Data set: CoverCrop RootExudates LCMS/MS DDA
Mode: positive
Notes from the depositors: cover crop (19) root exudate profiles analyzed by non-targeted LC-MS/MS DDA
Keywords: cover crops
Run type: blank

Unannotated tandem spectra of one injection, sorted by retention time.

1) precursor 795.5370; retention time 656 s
795.5439 100,
767.1035 3,
756.2900 1,
727.4815 1,
721.2958 2,
668.4024 2,
663.3338 2,
639.3732 1,
594.9421 2,
546.2446 3,
543.9127 7,
543.7602 2,
543.7228 1,
503.2863 2,
466.2404 3,
423.3352 2,
305.1262 1,
114.9669 3

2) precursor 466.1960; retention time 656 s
423.2486 4,
422.2312 54,
385.1797 100,
224.9449 10

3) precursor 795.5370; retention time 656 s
795.5409 100,
756.3546 3,
750.7052 2,
737.9612 2,
712.9619 2,
682.3096 2,
665.1089 2,
614.2849 2,
611.3953 3,
562.1500 2,
535.0422 2,
525.7267 2,
501.0763 2,
451.1708 3,
401.1466 2,
361.0725 2,
256.8722 3,
131.0641 2

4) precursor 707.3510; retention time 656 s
442.3549 100

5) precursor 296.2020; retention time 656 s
281.0556 66,
281.0397 11,
267.1045 9,
266.1057 14,
265.0197 41,
256.2655 75,
248.9920 100,
238.1592 12,
214.2204 9,
207.0325 14,
193.0318 11,
185.1129 9,
161.1420 10,
107.0889 11,
93.0697 10,
81.0729 14,
73.0533 10,
69.0685 8

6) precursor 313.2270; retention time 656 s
268.2194 43,
252.1860 44,
214.1028 100,
190.1309 29,
171.1225 37,
165.1633 43,
162.0998 68,
156.8936 29,
147.0822 39,
137.1322 93,
123.1236 48,
123.1177 44,
109.1127 65,
109.1032 75,
101.0423 36,
95.0898 47,
82.0796 29,
69.0688 64

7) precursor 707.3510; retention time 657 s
707.4922 39,
707.4212 1,
707.3618 100

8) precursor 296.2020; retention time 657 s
282.0534 13,
281.0537 100,
265.0213 100,
256.2637 43,
252.1850 13,
250.9774 11,
249.9942 12,
248.9898 67,
224.1396 11,
214.2207 9,
213.1467 13,
207.0327 14,
205.0128 12,
196.1167 9,
184.1462 9,
173.1059 10,
102.0941 10,
93.0322 10

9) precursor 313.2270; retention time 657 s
299.1661 38,
231.1253 42,
222.1505 43,
190.1212 31,
178.1158 33,
165.1674 39,
162.0857 30,
151.1541 67,
137.1328 53,
127.1167 44,
125.1325 39,
123.1156 38,
119.0521 38,
109.1050 69,
95.0857 100,
81.0738 28,
81.0690 40,
69.0752 87

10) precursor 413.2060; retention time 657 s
373.2759 8,
373.2220 5,
311.2566 7,
302.1842 6,
302.1309 8,
302.1165 14,
301.1121 74,
251.0522 6,
242.0970 100,
242.0826 15,
242.0691 6,
241.1553 8,
188.9831 31,
183.0534 9,
165.0967 6,
143.0799 5,
136.0872 8,
121.1063 5

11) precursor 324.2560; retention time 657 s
308.1854 19,
306.2285 28,
284.0641 35,
283.0539 85,
277.1504 27,
275.2693 29,
266.9988 35,
252.1284 20,
250.9666 35,
223.1033 17,
217.2116 34,
197.1439 24,
195.0941 35,
179.0811 29,
123.1184 37,
121.1061 17,
100.0397 100,
72.0493 22

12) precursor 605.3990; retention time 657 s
594.1342 44,
583.0399 35,
563.8624 53,
546.1465 42,
483.1522 31,
482.1869 32,
482.1666 78,
477.3040 90,
465.7491 31,
464.5387 32,
445.2247 36,
375.3047 42,
361.2980 60,
314.2512 38,
301.0866 100,
280.2206 32,
257.1597 47,
140.0753 54

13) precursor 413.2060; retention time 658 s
378.3393 6,
373.2183 12,
373.0714 5,
372.2363 5,
309.0700 5,
301.1082 100,
296.7866 5,
279.1578 5,
251.0412 7,
243.0919 10,
242.0979 50,
211.1210 5,
197.0921 5,
195.1185 5,
188.9816 34,
184.9712 5,
107.0838 5,
83.0183 6

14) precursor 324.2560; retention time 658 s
306.2389 46,
283.0622 18,
283.0453 39,
280.2044 30,
268.0020 22,
267.0269 56,
267.0079 68,
266.9900 19,
265.0170 18,
250.9956 21,
250.9644 39,
240.1499 20,
149.1289 29,
137.1417 32,
100.0426 100,
100.0369 33,
98.9768 21,
83.0370 29

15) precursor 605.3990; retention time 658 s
595.4958 58,
588.5019 97,
583.3614 70,
570.3998 55,
483.1646 97,
482.1638 100,
479.2056 77,
464.9855 60,
460.3152 58,
444.0505 67,
438.2125 85,
431.4785 83,
417.7319 65,
409.3754 92,
400.2613 75,
397.2304 52,
284.0045 85,
239.1463 55

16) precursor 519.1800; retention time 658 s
492.8133 5,
439.3460 4,
438.1575 20,
434.2338 4,
397.1487 20,
397.1337 100,
396.1344 9,
395.1199 19,
367.3135 5,
367.0831 5,
355.0808 3,
320.1622 7,
285.0179 4,
263.1631 4,
246.1017 5,
226.9441 4,
145.0802 4,
127.0794 5

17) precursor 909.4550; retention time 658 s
909.4414 7,
467.2280 17,
466.2208 100

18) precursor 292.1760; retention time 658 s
277.0917 37,
264.2407 50,
263.1684 82,
251.0643 43,
250.9976 59,
250.1673 62,
249.1518 55,
247.1132 51,
236.1235 42,
235.1390 97,
220.1202 74,
209.1389 45,
208.1208 56,
207.1094 100,
182.1659 68,
181.1046 55,
173.1281 49,
125.0615 59

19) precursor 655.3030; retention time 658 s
600.2629 51,
600.2439 23,
599.2933 9,
599.2562 100,
544.1909 8,
543.1937 49,
543.1722 9,
519.1099 6,
488.8915 5,
482.2808 6,
465.3654 6,
444.2180 7,
400.2421 6,
365.1934 4,
334.2166 6,
283.1290 11,
283.1144 5,
117.0299 8

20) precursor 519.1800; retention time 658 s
438.1706 21,
438.1551 19,
436.3836 3,
397.1349 100,
396.1383 6,
395.1264 23,
367.1052 13,
367.0794 4,
315.1754 7,
312.0279 3,
311.0324 7,
299.0294 12,
279.1318 5,
237.1221 7,
232.0635 4,
221.0757 3,
157.1188 4,
113.0582 4

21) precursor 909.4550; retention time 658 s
909.4575 22,
467.2331 11,
467.2191 6,
466.2212 100

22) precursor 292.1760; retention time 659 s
278.1564 48,
262.1572 76,
260.1228 35,
251.0025 54,
250.1520 34,
249.1530 100,
237.1463 58,
235.1343 49,
191.1788 30,
187.1379 65,
183.1182 59,
170.0176 65,
168.1767 34,
140.0114 31,
122.0199 31,
119.0874 43,
107.0863 36,
91.0551 88

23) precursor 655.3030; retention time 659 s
655.3041 44,
616.0786 3,
600.2524 34,
599.2877 7,
599.2559 100,
594.8062 3,
544.2147 4,
543.2155 3,
543.1906 20,
543.1744 9,
488.2071 9,
487.1364 3,
444.2176 5,
370.2054 7,
369.1867 28,
259.1766 3,
238.1340 5

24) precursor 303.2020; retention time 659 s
257.2271 100,
201.1761 21,
201.1615 79,
187.1570 16,
173.1358 58,
161.1323 26,
159.1142 18,
149.1377 17,
147.1200 20,
145.1040 41,
134.1042 16,
133.1024 40,
121.1031 32,
119.0851 18,
109.1027 25,
105.0766 15,
93.0760 16,
93.0700 15

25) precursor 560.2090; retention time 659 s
525.3448 9,
479.1801 19,
478.1779 100,
432.1826 10,
419.3431 8,
397.1460 6,
336.0832 6,
320.0482 11,
313.1991 6,
308.0508 6,
281.0268 12,
280.0183 40,
266.0003 100,
253.0014 6,
252.9908 12,
252.9836 6,
251.9868 43,
169.0614 5

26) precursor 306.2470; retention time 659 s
277.1948 41,
276.2686 47,
265.2700 100,
265.1453 37,
260.1559 42,
250.1484 95,
238.2164 50,
236.1086 39,
225.2097 42,
218.2022 56,
217.1107 48,
182.1593 41,
166.1241 41,
163.1156 98,
154.1258 77,
149.1368 37,
128.1049 37,
93.0761 37

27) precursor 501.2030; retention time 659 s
479.8013 6,
466.2902 6,
433.1811 6,
397.1722 6,
386.1794 7,
385.1797 10,
380.1607 6,
379.1657 100,
375.2859 6,
364.6852 6,
350.2370 20,
339.0837 6,
298.1164 8,
295.1730 13,
201.0464 6,
151.0431 6,
133.0850 6,
71.0937 7

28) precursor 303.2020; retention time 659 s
257.2352 100,
257.2231 59,
202.1631 22,
201.1652 93,
173.1375 25,
161.1330 26,
159.1180 33,
147.1266 34,
147.1176 80,
145.1016 41,
143.0922 17,
133.1029 65,
123.1176 37,
119.0864 27,
109.1025 47,
105.0695 28,
95.0883 23,
79.0586 18

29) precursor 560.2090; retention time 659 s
483.1177 5,
480.1736 4,
479.1942 7,
479.1726 10,
478.1743 100,
438.1438 4,
433.1658 6,
366.2193 6,
320.0610 6,
280.0210 35,
280.0102 14,
267.9975 6,
265.9993 60,
251.9848 40,
237.1139 4,
233.8055 5,
224.0042 7,
85.0320 4

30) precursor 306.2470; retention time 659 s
291.2143 33,
277.1800 31,
263.0906 32,
250.2066 49,
224.2078 56,
210.1282 64,
207.1496 74,
194.1594 42,
180.1481 51,
176.0920 32,
166.1329 38,
145.1027 36,
139.1513 32,
107.0908 100,
95.0862 69,
83.0005 33,
81.0765 55,
81.0719 43

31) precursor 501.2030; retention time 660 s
487.3380 6,
484.4060 7,
483.1064 6,
458.3594 16,
425.2124 7,
419.0334 6,
384.2259 7,
379.1765 19,
379.1581 100,
377.1575 12,
374.2929 6,
364.1605 7,
334.2629 7,
307.1113 8,
289.1679 8,
263.0912 7,
247.0343 6,
187.1431 6

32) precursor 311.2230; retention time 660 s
294.2342 47,
294.2242 80,
294.2134 92,
281.2036 83,
253.9638 75,
212.1475 73,
200.1095 42,
172.1245 42,
163.1499 41,
136.0487 64,
119.0804 48,
113.0283 61,
107.0532 78,
96.0917 42,
95.0869 100,
84.9212 44,
81.0771 42,
81.0380 64

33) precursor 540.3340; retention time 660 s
501.1708 40,
468.2980 45,
467.3181 42,
460.1929 66,
441.8265 57,
417.2148 45,
416.2342 78,
416.2137 68,
401.2507 58,
398.2046 84,
373.1506 44,
373.1342 100,
321.2616 61,
313.2143 99,
287.9878 47,
137.1079 42,
123.0385 51,
89.0600 57

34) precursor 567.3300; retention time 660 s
526.2503 44,
523.2835 41,
486.2243 66,
474.8756 64,
455.2873 100,
442.1719 41,
438.2013 41,
387.2202 41,
383.2254 36,
287.1087 34,
227.0799 41,
219.1777 41,
191.0944 42,
177.1716 64,
142.9431 36,
117.0662 34,
112.1042 41,
110.1049 37

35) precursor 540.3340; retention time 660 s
503.3289 22,
497.3657 24,
485.5732 16,
460.2185 93,
456.1662 26,
441.8077 39,
439.8085 16,
419.3266 16,
416.2261 100,
413.7635 20,
398.2105 25,
385.1938 24,
307.2188 20,
287.9801 17,
265.1581 47,
223.0794 18,
210.0834 19,
155.0715 18

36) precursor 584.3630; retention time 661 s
501.1626 18,
481.3145 18,
467.8147 17,
462.2180 15,
461.2326 18,
461.2157 59,
460.2099 26,
458.1748 100,
417.2206 24,
415.1752 15,
399.2194 15,
399.2071 28,
358.2423 22,
351.2368 40,
351.1073 16,
342.3035 26,
321.3355 18,
318.2935 16

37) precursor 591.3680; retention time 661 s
591.3719 100,
551.3342 5,
531.4923 6,
518.4290 5,
509.3441 11,
506.1856 9,
472.7422 15,
444.2934 5,
433.0718 6,
408.1854 8,
407.2972 5,
382.1434 6,
302.1938 7,
287.1992 13,
274.1759 8,
271.1893 6,
133.0831 5,
113.0626 5

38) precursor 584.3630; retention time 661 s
544.3102 41,
539.4702 44,
488.2027 36,
461.1962 80,
460.1815 22,
453.3059 29,
453.2354 33,
438.1983 22,
422.2499 100,
412.9649 52,
409.3659 33,
402.3053 22,
350.2381 22,
319.2383 26,
318.0063 26,
313.2309 22,
305.2220 28,
133.0843 21

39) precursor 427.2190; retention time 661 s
412.2091 11,
387.1839 12,
386.1849 82,
385.1884 8,
382.2010 12,
367.2079 12,
316.1286 11,
315.1247 52,
301.1400 54,
241.1283 10,
189.0187 50,
189.0070 11,
168.1104 14,
167.1055 100,
127.1107 13,
123.1177 9,
119.0281 10,
93.0770 8

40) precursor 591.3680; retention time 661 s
575.2276 71,
551.1909 53,
547.0756 41,
546.1624 43,
534.2077 61,
490.2081 73,
473.1587 39,
447.1305 39,
423.2319 45,
409.9663 43,
401.8460 43,
394.3868 41,
389.0584 39,
338.2374 39,
265.1584 41,
264.1265 53,
217.1495 73,
140.0707 100

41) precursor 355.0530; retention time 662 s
337.2277 15,
328.1708 16,
314.2397 10,
313.2580 12,
296.1474 10,
281.1147 18,
268.0145 11,
267.9963 23,
267.0008 100,
256.8762 13,
256.1138 10,
254.8662 16,
227.8795 10,
213.8713 14,
197.1355 23,
176.0626 10,
153.1309 15,
73.0485 69

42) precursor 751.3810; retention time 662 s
751.3889 100,
737.0740 1,
713.4486 1,
666.9851 2,
657.9725 2,
646.0817 1,
631.4515 1,
622.5052 1,
582.1100 1,
579.1451 1,
464.1985 1,
444.2217 1,
421.2553 1,
393.2539 1,
386.2699 1,
330.2782 1,
216.1449 1,
179.1172 1

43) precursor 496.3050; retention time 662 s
481.0998 38,
480.3100 100,
460.9699 41,
455.2610 40,
353.1684 50,
345.0918 34,
330.1493 33,
327.1504 34,
325.1620 55,
313.1795 33,
273.9601 40,
262.1433 53,
256.2607 64,
252.0580 40,
133.0914 43,
129.0921 50,
115.9642 33,
87.0407 31

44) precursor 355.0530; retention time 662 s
339.2124 26,
319.1787 32,
309.1457 31,
295.1400 42,
283.2039 29,
268.0160 56,
267.0029 100,
266.9944 93,
255.2233 27,
254.8742 36,
233.1497 48,
206.1308 30,
193.1949 29,
189.1213 47,
173.0958 26,
164.8712 41,
151.1494 39,
95.0794 28

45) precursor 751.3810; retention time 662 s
751.3889 100,
706.0120 1,
665.3931 1,
637.4000 2,
631.3159 1,
598.9608 1,
516.5707 1,
499.7865 1,
316.0115 1

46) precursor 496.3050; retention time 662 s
487.9482 54,
478.4952 65,
413.3181 54,
386.2010 52,
351.1756 43,
329.0886 70,
315.2356 52,
287.9767 100,
286.2499 48,
273.9744 44,
267.2365 44,
261.2008 44,
261.1785 91,
256.8861 56,
241.1214 44,
224.1600 63,
221.1304 43,
208.0789 50

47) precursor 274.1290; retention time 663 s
274.1284 43,
272.1432 29,
260.1476 75,
259.1433 73,
259.1307 100,
259.1018 12,
258.1318 17,
246.1248 11,
245.1284 34,
245.1161 43,
244.1123 46,
231.1051 11,
191.1361 9,
173.0952 29,
170.1194 14,
143.0930 9,
140.8909 10,
139.0393 8

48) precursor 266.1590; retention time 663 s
237.1551 18,
225.0838 17,
224.1456 38,
223.1373 55,
222.1274 100,
210.1261 21,
209.1212 71,
208.1108 39,
196.1190 19,
195.1066 19,
182.0998 19,
182.0906 23,
181.1153 29,
109.1016 26,
98.9866 52,
95.0881 51,
95.0548 16,
80.9757 16

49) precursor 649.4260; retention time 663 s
639.6406 49,
628.8450 84,
608.2491 47,
603.2968 42,
590.8749 56,
566.9654 47,
505.1790 100,
429.2879 42,
397.1286 49,
395.8927 42,
374.2883 58,
369.1505 84,
347.2248 49,
229.1229 42,
90.0646 47

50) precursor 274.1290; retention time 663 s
260.1479 10,
260.1270 7,
259.1590 11,
259.1348 100,
247.1323 5,
246.1218 14,
245.1330 8,
245.1259 17,
245.1105 7,
245.0978 5,
244.1159 15,
231.1115 19,
231.0977 7,
216.0880 7,
133.1066 14,
131.0836 11,
129.0761 7,
80.0192 5

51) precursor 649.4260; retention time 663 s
636.9704 56,
607.3900 74,
604.3223 98,
566.1603 56,
560.8339 65,
551.6448 51,
512.8104 49,
493.7083 49,
468.0105 53,
466.4485 47,
423.3133 67,
338.1575 51,
291.0319 49,
240.8844 51,
211.1038 47,
205.1084 74,
177.1092 100,
89.0608 47

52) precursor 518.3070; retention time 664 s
515.8176 81,
482.7151 57,
477.2287 57,
472.8764 49,
441.8060 55,
417.2558 85,
399.2902 64,
397.1367 100,
385.1710 79,
360.9959 64,
351.1729 47,
346.7509 45,
296.2376 53,
278.9289 51,
246.0865 51,
215.0596 43,
123.1160 77,
118.1031 64

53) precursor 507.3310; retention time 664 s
507.3295 4,
467.2318 8,
467.2141 3,
466.2414 24,
466.2220 86,
423.2396 18,
422.2489 21,
422.2306 100,
385.1812 3,
343.0634 3,
319.2179 4,
288.2079 3,
239.2431 3,
229.1831 4,
224.9471 73

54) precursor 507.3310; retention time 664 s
507.3377 7,
490.5524 3,
490.5363 9,
467.2298 18,
467.2139 6,
466.2410 16,
466.2200 99,
454.3229 6,
430.3401 3,
423.2440 7,
423.2307 12,
422.2327 100,
389.2319 3,
321.1004 3,
262.1993 3,
226.9338 4,
224.9462 94,
161.0146 4

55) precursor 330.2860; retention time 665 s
330.2830 100,
303.2743 23,
290.2733 7,
289.1396 8,
273.1682 7,
260.0870 8,
247.1511 6,
244.1113 10,
207.1248 6,
201.0561 8,
191.0314 6,
184.8953 9,
180.0760 6,
160.0985 13,
122.0902 6,
112.0814 6,
108.0930 10,
105.0718 7

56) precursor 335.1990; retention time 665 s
317.2118 36,
308.2453 27,
294.2414 29,
277.1938 100,
254.1449 35,
246.1102 38,
225.0927 35,
225.0154 25,
179.0704 23,
178.0618 23,
177.1684 28,
175.0544 42,
165.0858 24,
163.0554 38,
159.1224 62,
150.1436 35,
139.0374 24,
107.0906 35

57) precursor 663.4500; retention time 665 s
623.4396 100,
606.3151 61,
581.2824 67,
581.2414 70,
548.1407 61,
546.2800 58,
537.1428 61,
519.3967 73,
488.2157 79,
447.3615 73,
437.1132 67,
407.2059 61,
392.0117 79,
381.4558 76,
363.1866 58,
352.2653 64,
286.8989 55,
122.0322 58

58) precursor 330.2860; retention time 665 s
330.2815 100,
328.3018 8,
297.2450 4,
290.2579 4,
289.1917 6,
287.2224 4,
286.1270 4,
261.1314 4,
258.1215 4,
255.2191 9,
245.2147 13,
234.1558 5,
163.1241 5,
161.1373 4,
161.0543 4,
145.9788 4,
110.0355 4,
109.1046 5

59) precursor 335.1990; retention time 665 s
319.1647 26,
295.2730 41,
294.2874 100,
267.1760 52,
265.1609 68,
236.1420 25,
227.1489 29,
223.0768 25,
221.0544 51,
215.1896 28,
207.0771 26,
207.0406 59,
207.0328 51,
194.0903 45,
178.9864 26,
173.1303 25,
134.0238 25,
109.1012 65

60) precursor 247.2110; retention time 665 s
207.0411 12,
207.0326 25,
177.1703 19,
149.1313 10,
135.1174 29,
125.0940 19,
124.0858 100,
121.1006 36,
109.1094 13,
109.0982 10,
107.0865 26,
105.0705 12,
95.0884 67,
93.0698 61,
81.0715 15,
79.0528 20,
77.0389 10,
67.0569 14

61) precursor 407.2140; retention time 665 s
407.2122 30,
368.2192 20,
367.1961 40,
366.2408 12,
366.2264 16,
357.2571 14,
351.1724 13,
324.1820 13,
321.2239 44,
321.2082 18,
320.2288 100,
308.2661 15,
288.2219 13,
263.1609 12,
229.9780 11,
210.0943 11,
203.0679 14,
146.0559 11

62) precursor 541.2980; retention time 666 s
524.2672 19,
501.2929 33,
480.3632 28,
466.3808 37,
416.2273 46,
398.2003 37,
397.1747 15,
375.1307 18,
374.1292 28,
373.1245 100,
334.2487 32,
321.2451 20,
302.0066 22,
265.1477 16,
235.1429 41,
223.1028 18,
223.0966 48,
210.0843 28

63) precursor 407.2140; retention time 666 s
367.2415 29,
367.2298 34,
367.1944 43,
367.1587 25,
366.2393 28,
366.2269 23,
351.1729 20,
349.2040 19,
326.2096 27,
321.2426 33,
320.2246 100,
292.1388 21,
291.1416 19,
256.1499 47,
255.1003 21,
172.0494 18,
169.0045 19,
149.0265 18

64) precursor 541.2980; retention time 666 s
502.3647 26,
460.2146 67,
457.1760 29,
456.1879 57,
442.8206 26,
416.2171 36,
398.2092 67,
392.2361 24,
388.2431 26,
373.1296 100,
373.1151 45,
352.1498 29,
301.2573 26,
294.8716 23,
246.9388 27,
223.0963 38,
124.0520 28,
118.0963 33

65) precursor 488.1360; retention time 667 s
455.3454 11,
445.2192 44,
444.2194 100,
406.2118 13,
405.7168 8,
385.1801 8,
378.2370 17,
365.1929 10,
346.2778 8,
340.7532 10,
313.2317 15,
255.0853 15,
217.1308 15,
197.1588 10,
178.1633 10,
171.1414 14,
137.0613 9,
112.1161 8

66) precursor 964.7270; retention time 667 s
964.7154 100,
948.6785 6,
947.7087 4,
947.6835 4,
775.4347 4,
735.9857 5,
622.1174 12,
551.2117 5,
541.3840 4,
523.3782 8,
475.2720 4,
409.3098 4,
349.2619 5,
291.2076 7,
234.1826 10,
233.1758 19,
175.1303 21,
117.0935 10

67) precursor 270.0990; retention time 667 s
256.1242 55,
255.1297 65,
255.1112 100,
242.1002 78,
240.0961 41,
227.1886 76,
225.0401 51,
209.1175 49,
192.0770 47,
187.1122 53,
184.1134 47,
176.1376 43,
173.1018 57,
171.1057 78,
165.0734 48,
157.0763 59,
131.0846 39,
53.0373 41

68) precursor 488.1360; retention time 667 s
470.3300 25,
448.3139 20,
447.3568 14,
444.2267 56,
444.2097 100,
443.3224 15,
422.2202 20,
407.2498 13,
407.2264 16,
407.1885 16,
366.0598 16,
365.1476 14,
360.3445 15,
358.1353 28,
259.0859 25,
216.9288 33,
127.0712 13,
83.0880 16

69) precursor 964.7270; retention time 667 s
964.7147 100,
957.4700 6,
948.6852 4,
715.5421 4,
640.5022 4,
630.2645 4,
510.3442 3,
440.0321 4,
407.2705 3,
349.2515 4,
314.7889 4,
291.2206 7,
233.1727 16,
175.1356 16,
175.1241 4,
117.1084 12,
117.0916 22,
115.0769 8

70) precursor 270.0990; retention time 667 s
257.1010 49,
255.1234 46,
255.0975 51,
253.1899 49,
242.0996 73,
211.0974 39,
199.1298 100,
185.0039 47,
172.0973 61,
172.0866 41,
158.1504 39,
157.0879 86,
145.1046 51,
115.9687 47,
107.0632 98,
93.0619 39,
81.0692 37,
72.0440 41

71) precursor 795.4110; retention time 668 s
795.4183 100,
768.4940 1,
759.3358 1,
752.5229 1,
726.3516 1,
678.3494 2,
663.3469 1,
662.8270 1,
651.3978 1,
594.2501 1,
577.6927 2,
550.1927 1,
532.1837 1,
531.2941 1,
517.8923 2,
460.1463 1,
351.1899 1,
307.0791 1

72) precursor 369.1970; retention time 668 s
344.3180 33,
329.2616 31,
328.2640 100,
319.2340 40,
294.1203 57,
291.0714 47,
287.0387 34,
282.1363 60,
277.1248 53,
274.2362 43,
261.0122 30,
247.1534 33,
239.0950 37,
206.1786 40,
187.1174 69,
184.1091 53,
125.0252 76,
81.0739 34

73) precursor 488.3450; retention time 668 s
448.4556 56,
448.3448 62,
447.2816 50,
445.2097 33,
444.2039 86,
441.2476 68,
433.3523 79,
422.2295 100,
406.0947 77,
366.1862 32,
365.2003 37,
365.1869 37,
365.1743 32,
261.2059 30,
239.0509 32,
218.0600 36,
195.9255 30,
140.0665 32

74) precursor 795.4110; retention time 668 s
795.4153 100,
793.5129 1,
705.0383 1,
699.5173 2,
675.4466 1,
621.2911 1,
615.0361 1,
594.4843 1,
570.1946 1,
556.2791 1,
549.7535 1,
529.3930 1,
525.1888 1,
514.2165 1,
496.3225 1,
453.0065 1,
299.1225 1,
236.1705 1
